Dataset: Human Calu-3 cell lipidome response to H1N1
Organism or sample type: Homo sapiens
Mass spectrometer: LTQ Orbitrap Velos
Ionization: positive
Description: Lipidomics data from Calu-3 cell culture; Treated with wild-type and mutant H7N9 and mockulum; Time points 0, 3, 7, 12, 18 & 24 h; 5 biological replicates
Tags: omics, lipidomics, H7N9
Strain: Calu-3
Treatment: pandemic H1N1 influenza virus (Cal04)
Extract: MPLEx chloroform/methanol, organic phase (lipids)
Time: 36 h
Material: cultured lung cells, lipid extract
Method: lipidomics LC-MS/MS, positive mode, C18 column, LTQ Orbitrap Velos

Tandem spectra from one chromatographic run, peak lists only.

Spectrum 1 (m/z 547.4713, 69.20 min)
121.049 3
123.138 3
135.144 2
137.094 2
149.099 4
163.014 4
173.151 2
209.184 2
211.236 8
219.257 3
237.170 11
238.191 2
245.212 4
247.266 3
255.135 2
263.230 11
265.272 5
275.224 2
283.194 3
285.272 11
295.070 4
311.282 15
313.195 2
319.225 30
339.310 8
473.486 5
491.562 3
547.478 100

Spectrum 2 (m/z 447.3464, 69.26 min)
99.093 12
141.047 49
149.002 4
289.046 100
307.139 26
389.166 2

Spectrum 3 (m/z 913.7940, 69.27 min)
431.192 7
517.458 16
549.251 9
580.524 8
581.760 11
615.680 10
631.669 15
633.781 12
645.529 10
656.617 14
657.667 33
658.513 8
661.861 18
685.443 12
730.627 12
768.871 12
783.483 11
826.868 10
829.708 8
851.296 12
855.986 15
869.992 12
872.444 11
877.980 11
878.820 17
894.841 31
895.775 100
896.792 53

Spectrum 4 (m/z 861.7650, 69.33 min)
313.390 14
337.413 5
339.306 7
509.511 26
521.624 6
523.599 100
533.776 6
535.530 6
537.558 86
538.349 5
549.571 73
550.322 7
551.616 9
563.547 29
587.710 22
589.630 4
605.644 15
607.735 5
619.539 6
621.522 4
735.631 6
761.595 4
767.720 5
802.690 7
843.777 11
844.403 6
854.666 4
861.769 65

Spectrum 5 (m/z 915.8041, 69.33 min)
95.086 4
121.884 3
123.962 3
125.000 4
184.073 100
185.076 9
223.090 3
298.347 4
380.421 3
398.967 4
402.378 3
418.895 3
439.787 3
491.088 3
580.490 3
583.993 3
611.510 4
630.853 3
715.265 4
767.289 3

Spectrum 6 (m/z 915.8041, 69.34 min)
562.493 16
563.536 18
580.772 16
609.505 37
611.560 23
616.497 19
631.482 31
633.669 53
634.558 35
635.435 43
637.568 33
639.658 29
646.953 23
659.471 58
660.393 21
661.612 30
662.510 21
688.765 24
705.747 34
732.629 62
803.576 20
853.798 17
855.152 21
855.774 35
856.662 28
857.267 20
897.544 100
898.391 55

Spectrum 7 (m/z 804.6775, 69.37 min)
184.052 94
185.058 17
185.982 8
382.471 8
397.448 16
491.921 10
501.255 8
502.593 13
522.615 27
523.453 9
536.552 8
547.512 17
548.578 42
549.618 34
550.553 49
575.658 8
576.712 21
578.586 13
591.628 10
604.563 16
606.595 10
630.751 8
658.792 10
702.477 9
744.758 10
753.491 11
786.662 100
787.472 14

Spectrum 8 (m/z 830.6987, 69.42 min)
184.021 28
261.058 7
317.367 8
499.526 6
500.530 23
518.584 11
520.401 11
527.612 6
528.767 10
546.465 6
547.543 8
548.546 6
549.551 5
550.395 5
551.448 11
552.634 19
573.630 58
574.602 97
575.478 11
576.615 13
577.449 6
578.516 10
601.678 20
602.574 49
604.639 9
630.681 7
794.877 9
812.763 100

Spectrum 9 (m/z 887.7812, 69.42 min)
92.115 2
184.073 100
185.076 11
280.262 4
306.008 2
389.910 2
392.391 3
393.391 4
464.721 2
581.256 3
587.121 3
658.544 2
723.076 2
887.774 12

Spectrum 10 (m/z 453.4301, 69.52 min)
111.007 9
123.064 25
125.142 3
127.125 22
137.031 14
141.058 44
155.103 35
165.141 5
169.206 26
173.220 4
174.096 3
179.140 18
183.176 13
197.186 83
211.226 3
213.194 22
239.174 13
253.261 3
263.196 40
281.185 100
297.318 11
323.203 3
379.307 6
411.402 3
436.330 5
442.196 4
444.473 5
446.169 3

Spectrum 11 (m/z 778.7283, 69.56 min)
184.028 15
185.172 19
268.033 8
313.205 12
382.005 7
399.821 6
464.221 22
496.562 31
526.888 9
550.633 15
595.679 25
607.274 9
647.914 25
654.556 41
655.800 8
718.821 26
735.721 18
748.955 10
756.716 17
758.072 9
760.844 28
770.567 39
776.631 12
778.738 100

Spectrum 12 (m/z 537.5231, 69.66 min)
123.110 10
125.091 10
127.171 31
155.068 14
179.200 9
211.231 7
235.281 12
239.273 100
251.159 7
268.195 7
281.181 12
297.337 12
312.304 7
313.357 9
314.391 7
321.235 7
383.399 10
464.326 8
478.277 21
481.231 9
495.333 11
519.309 14
520.347 8

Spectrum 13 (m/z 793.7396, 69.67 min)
264.235 18
458.959 11
481.479 34
486.988 10
522.423 13
524.563 10
526.395 19
537.461 14
565.636 16
603.720 12
605.791 14
609.306 15
611.552 8
612.311 13
613.793 16
631.897 5
647.778 100
648.752 27
669.770 54
695.739 58
717.216 9
733.644 29
734.506 13
745.039 4
759.808 7
775.742 31
784.425 25
785.134 7

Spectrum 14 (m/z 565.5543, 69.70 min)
133.010 27
137.030 15
178.097 13
204.000 13
224.170 15
225.112 13
226.185 12
238.275 13
253.259 100
281.234 14
300.340 19
309.191 33
314.348 22
326.307 24
327.394 16
342.139 17
389.402 14
491.559 18
505.327 19
537.771 16
541.001 17
549.198 18
556.373 15
557.408 29

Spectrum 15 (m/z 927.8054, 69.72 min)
576.614 5
577.585 11
578.569 6
579.584 5
580.629 13
599.547 17
600.535 7
602.584 7
603.699 6
604.714 10
605.674 10
606.617 8
626.396 6
627.592 17
628.553 14
629.677 5
630.692 6
645.554 14
646.631 4
654.690 4
656.700 4
671.579 16
672.531 4
868.810 4
892.844 7
909.299 4
909.979 10
910.875 100

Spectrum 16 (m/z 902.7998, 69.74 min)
538.696 6
563.610 79
564.580 100
571.522 10
573.546 6
577.717 8
578.623 15
579.636 8
580.600 8
581.699 6
589.613 22
590.598 21
597.599 15
599.597 51
602.716 8
603.666 9
604.761 8
621.460 72
623.561 22
625.700 10
628.601 7
647.520 87
649.590 12
843.746 39
844.727 10
867.940 6
884.832 14
885.846 73

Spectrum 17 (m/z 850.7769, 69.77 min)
538.579 2
549.541 29
550.546 98
551.508 100
552.583 2
575.555 5
576.561 21
577.574 31
578.583 26
579.563 30
603.599 6
604.599 28
605.574 41
791.593 7
815.811 2
833.721 47

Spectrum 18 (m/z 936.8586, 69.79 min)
263.164 7
283.310 34
311.338 100
359.294 11
563.771 8
577.614 16
589.670 18
591.568 79
603.757 19
615.621 28
626.125 8
655.286 25
663.777 11
679.527 10
683.464 20
823.877 14
851.894 11
852.663 16
876.710 26
879.040 20
880.973 10
891.071 28
892.122 22
900.780 10
904.619 9
918.366 32
919.049 68
919.837 38

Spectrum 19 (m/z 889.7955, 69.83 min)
184.073 100
459.897 36
516.699 40
555.003 37
570.862 33
599.508 40
603.488 49
632.589 30
634.549 68
685.258 36
772.687 31
855.032 36

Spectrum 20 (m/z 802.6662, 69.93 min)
184.047 62
356.273 8
482.438 10
518.565 14
524.587 21
545.787 31
546.629 100
547.945 3
550.444 8
551.616 6
552.545 14
573.580 14
574.591 95
602.588 4
604.678 7
644.739 8
771.245 5
782.164 7

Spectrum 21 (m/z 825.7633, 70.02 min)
448.498 65
766.600 100
822.474 48

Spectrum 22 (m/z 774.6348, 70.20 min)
184.007 100
444.498 3
462.191 3
478.554 2
483.171 7
509.610 4
517.541 3
591.509 4
700.699 6
714.776 6
716.709 3
718.565 6
738.345 3
755.677 4
756.929 10

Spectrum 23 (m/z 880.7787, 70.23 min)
125.000 3
184.073 100
185.076 11
577.504 3
598.488 2
599.490 2

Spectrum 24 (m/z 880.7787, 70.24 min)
184.092 11
535.633 5
536.703 10
551.512 3
574.755 3
575.851 3
577.681 2
579.616 2
596.567 2
597.525 9
598.662 22
599.513 30
600.609 12
601.542 20
602.600 4
603.680 3
623.830 8
624.567 15
625.599 28
626.665 9
627.697 4
629.560 4
652.769 2
653.789 2
822.792 4
863.984 5
864.861 13
880.783 100

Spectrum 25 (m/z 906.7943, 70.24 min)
124.999 3
184.073 100
185.077 11
313.253 3
602.521 4
603.527 4
604.541 2
605.541 2
623.493 3
624.502 7
625.506 9
626.518 2
627.519 3

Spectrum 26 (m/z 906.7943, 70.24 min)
561.631 9
562.568 18
597.595 6
598.614 9
599.623 15
600.610 22
601.593 11
602.664 7
622.607 10
623.573 51
624.549 100
625.567 74
626.580 50
627.636 23
628.639 6
649.377 7
650.579 31
651.582 17
889.962 7
890.819 33

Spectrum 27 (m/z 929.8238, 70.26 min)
599.657 4
600.561 2
601.581 4
602.562 5
603.597 8
604.602 11
605.605 8
606.583 6
627.650 3
628.604 10
629.590 22
630.596 26
631.649 7
632.616 5
645.568 3
647.556 6
673.534 4
870.811 2
894.857 8
911.890 10
912.879 100

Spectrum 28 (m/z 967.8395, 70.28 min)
323.852 6
433.297 7
443.253 8
590.214 6
599.501 12
623.526 6
655.898 7
661.731 9
685.759 25
688.008 10
694.708 5
711.657 7
717.786 6
731.495 5
783.006 10
825.704 6
853.386 12
893.936 13
907.606 23
908.938 12
923.697 10
924.948 6
929.553 6
931.206 9
938.140 15
949.220 100
950.054 47
950.828 15

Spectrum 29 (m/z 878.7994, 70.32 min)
184.089 7
545.517 4
566.637 7
569.502 5
571.660 4
573.612 10
575.557 5
576.644 5
577.648 9
578.566 13
579.619 22
581.612 7
595.608 15
597.585 44
599.619 41
601.644 14
603.674 7
604.668 18
605.668 9
606.743 4
623.532 69
624.288 6
625.743 9
651.606 5
673.597 5
819.681 100
820.719 10
861.836 22

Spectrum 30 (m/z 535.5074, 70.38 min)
121.065 13
125.056 7
135.052 23
137.103 7
151.075 8
163.158 19
195.184 9
197.178 16
205.216 15
207.247 10
209.256 10
211.228 9
219.202 11
225.249 19
233.273 8
253.268 12
261.203 12
263.332 9
269.307 19
281.354 48
289.327 71
295.348 9
299.345 12
307.362 100
321.168 10
393.464 11
477.106 8
517.512 31

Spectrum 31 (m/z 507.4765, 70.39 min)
109.057 13
111.113 11
121.115 14
123.076 12
125.153 5
135.161 14
137.138 14
149.134 12
151.109 8
163.100 8
165.208 9
177.210 16
183.168 11
191.173 12
193.184 6
195.212 7
205.156 15
221.196 4
225.131 23
233.267 11
237.247 4
241.183 6
247.234 5
263.282 5
281.284 9
289.253 60
307.295 100
323.276 11

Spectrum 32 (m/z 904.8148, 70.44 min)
374.203 8
551.584 8
565.700 9
566.628 21
573.681 48
577.682 12
578.608 19
579.693 10
592.587 15
597.481 8
599.680 57
601.639 17
602.572 11
603.557 12
604.641 22
605.672 25
621.407 36
623.636 67
625.747 34
627.699 27
630.438 12
649.526 100
651.738 14
677.757 16
845.836 10
869.883 17
887.067 30
887.940 76

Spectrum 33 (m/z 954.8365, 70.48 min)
574.535 2
603.617 9
604.601 16
605.613 15
627.670 6
631.642 3
653.758 7
654.612 19
655.641 27
657.730 2
671.558 5
673.601 3
919.977 5
937.093 12
937.892 100
938.641 4

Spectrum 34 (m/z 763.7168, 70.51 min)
184.074 59
191.062 15
313.248 26
343.150 16
344.423 29
349.335 26
355.023 26
368.172 48
399.674 19
507.169 16
512.594 38
523.504 36
525.425 24
535.512 100
552.592 25
572.362 18
575.415 25
581.543 32
618.405 17
644.057 24
648.274 37
665.560 43
675.739 19
687.595 51
691.607 51
692.999 20
709.620 29
745.132 86

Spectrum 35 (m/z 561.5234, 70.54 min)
123.126 13
135.153 23
155.162 11
163.212 11
177.095 13
191.168 8
207.170 9
219.220 12
233.276 12
237.213 13
261.294 9
263.229 12
265.285 8
279.234 11
280.893 9
283.266 8
289.341 44
303.259 7
305.240 14
307.307 100
319.374 10
335.413 8
469.724 11
493.222 7
501.359 11
519.440 7
534.346 10
543.663 17

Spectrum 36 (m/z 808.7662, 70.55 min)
151.885 15
229.229 28
313.375 35
347.711 17
502.484 26
546.303 26
550.017 78
555.554 31
610.007 38
626.064 49
628.504 29
637.442 21
646.701 20
651.589 36
662.829 28
693.995 14
712.066 23
731.006 79
750.638 71
764.533 27
765.965 94
771.335 100
781.010 63
790.819 35
791.966 19
799.226 37

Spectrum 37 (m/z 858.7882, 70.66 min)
125.000 3
184.073 100
185.076 17
186.077 7
579.523 2

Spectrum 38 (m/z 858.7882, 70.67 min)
181.805 5
183.977 13
528.641 7
603.510 100
675.528 34
735.256 27
780.610 10
798.614 32
799.531 3
825.259 7
828.764 12
841.728 30

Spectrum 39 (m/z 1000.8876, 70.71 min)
305.803 14
323.210 39
363.268 32
409.375 38
568.890 20
629.939 22
646.472 37
659.713 66
692.647 20
730.643 23
739.716 22
827.979 43
853.153 36
869.049 19
870.038 20
943.648 57
951.316 59
955.073 25
957.163 36
965.083 33
967.815 43
974.404 40
982.073 94
983.286 65
985.178 100

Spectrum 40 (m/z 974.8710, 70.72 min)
286.176 14
305.135 21
363.352 14
370.070 16
577.593 65
604.623 68
606.634 26
621.959 44
664.624 24
666.545 24
669.710 18
670.577 24
675.135 15
692.532 18
736.297 15
762.635 54
780.347 33
806.460 41
830.946 40
870.954 14
901.972 29
913.242 44
916.807 54
932.607 56
939.647 33
956.117 100
956.929 19
961.650 19

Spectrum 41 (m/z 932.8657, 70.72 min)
100.112 100
115.042 3
138.058 3
141.965 3
184.073 45
215.197 4
250.792 3
268.292 3
320.889 3
438.674 3
508.840 3
650.521 9
650.911 3
668.285 3
733.522 3
803.309 3
825.388 3
931.074 3

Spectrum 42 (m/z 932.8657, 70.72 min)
317.735 1
470.970 1
495.659 1
514.462 2
551.783 2
577.638 3
597.761 3
604.534 1
605.906 10
618.620 1
623.528 12
625.620 11
626.581 4
627.742 3
628.505 1
629.612 6
647.663 12
649.693 10
650.690 8
651.673 10
653.723 3
654.695 2
681.818 1
694.693 1
695.698 1
874.870 1
914.959 9
932.870 100

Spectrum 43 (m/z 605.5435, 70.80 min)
135.084 2
137.043 1
149.131 2
150.075 1
151.113 1
163.176 1
165.179 1
177.205 1
239.184 1
247.189 4
248.222 4
249.218 1
265.204 20
266.202 15
267.162 6
293.291 3
320.383 1
321.252 4
322.320 3
323.242 2
339.355 3
340.283 2
341.283 3
349.367 2
530.596 3
531.606 4
549.602 1
605.546 100

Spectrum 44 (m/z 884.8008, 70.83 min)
265.222 11
321.315 7
341.380 10
419.481 4
527.545 8
529.636 9
531.626 3
545.570 24
555.642 14
573.495 13
575.484 6
576.577 5
583.629 8
600.570 21
601.626 49
602.619 12
603.749 100
605.806 20
625.648 19
626.563 15
627.731 24
629.809 48
657.674 4
673.567 10
829.684 13
850.114 26
856.398 9
867.860 55

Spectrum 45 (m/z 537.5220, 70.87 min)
99.048 3
113.118 9
123.122 6
125.130 4
126.926 11
141.041 19
165.206 3
169.124 24
171.160 3
179.129 2
183.124 7
193.181 3
207.234 4
221.020 3
225.258 31
239.263 27
253.116 7
257.292 3
263.245 32
279.167 2
281.271 75
297.262 31
297.985 2
309.382 13
383.336 3
510.429 2
519.659 6
537.524 100

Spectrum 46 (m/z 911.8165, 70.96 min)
527.534 5
545.569 6
553.686 4
555.714 11
563.625 5
564.660 5
565.600 10
566.657 5
571.722 4
573.574 11
599.585 4
601.631 34
605.732 4
625.627 7
626.494 5
627.602 59
628.586 12
629.582 100
630.453 9
631.723 7
643.690 6
655.628 30
657.450 9
799.872 6
813.957 4
837.983 4
893.880 61
894.875 28

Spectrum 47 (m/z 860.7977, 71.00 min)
248.288 5
309.318 2
314.320 8
376.413 6
501.547 14
529.607 6
530.683 19
547.847 7
550.660 5
561.697 7
576.470 20
577.413 3
578.502 6
596.490 2
603.518 56
604.545 100
653.877 11
756.490 11
802.539 12
843.151 29
843.867 8

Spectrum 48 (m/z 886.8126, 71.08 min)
248.881 7
289.305 7
345.302 20
411.361 5
503.868 5
530.693 9
537.618 5
547.833 6
552.589 5
555.737 5
556.504 10
579.726 8
580.598 23
590.619 5
600.609 8
601.554 22
602.596 43
603.603 21
604.617 69
608.812 6
618.743 11
629.544 28
630.626 55
632.729 6
634.002 5
645.563 6
856.552 9
868.805 100

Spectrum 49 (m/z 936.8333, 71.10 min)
569.706 3
587.580 2
589.615 29
590.578 5
591.641 6
601.533 3
625.785 4
626.803 3
627.625 4
628.635 3
630.625 4
637.596 24
639.790 3
641.478 2
649.968 2
650.668 7
651.696 12
652.676 10
653.545 6
654.696 6
655.560 10
657.879 3
679.703 6
795.830 3
918.554 6
919.911 100

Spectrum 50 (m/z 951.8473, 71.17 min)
217.266 11
304.994 12
311.180 12
423.076 18
510.712 18
548.533 18
552.540 20
560.471 13
604.700 25
605.634 19
606.616 18
644.892 12
651.562 11
653.908 14
659.708 14
723.711 18
807.996 22
825.003 16
867.473 15
875.540 11
891.811 16
919.741 12
921.845 17
933.014 22
934.124 50
934.923 100
935.715 15
943.407 19

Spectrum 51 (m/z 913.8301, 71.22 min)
315.178 13
316.347 8
509.448 17
510.621 13
535.540 17
536.628 17
537.659 34
538.570 12
563.633 40
564.639 13
565.542 21
577.621 7
579.594 8
585.956 7
613.569 8
614.590 7
615.626 19
625.444 8
628.587 23
631.577 12
638.445 7
643.616 16
649.460 17
675.489 17
753.664 10
853.780 52
896.025 30
896.947 100
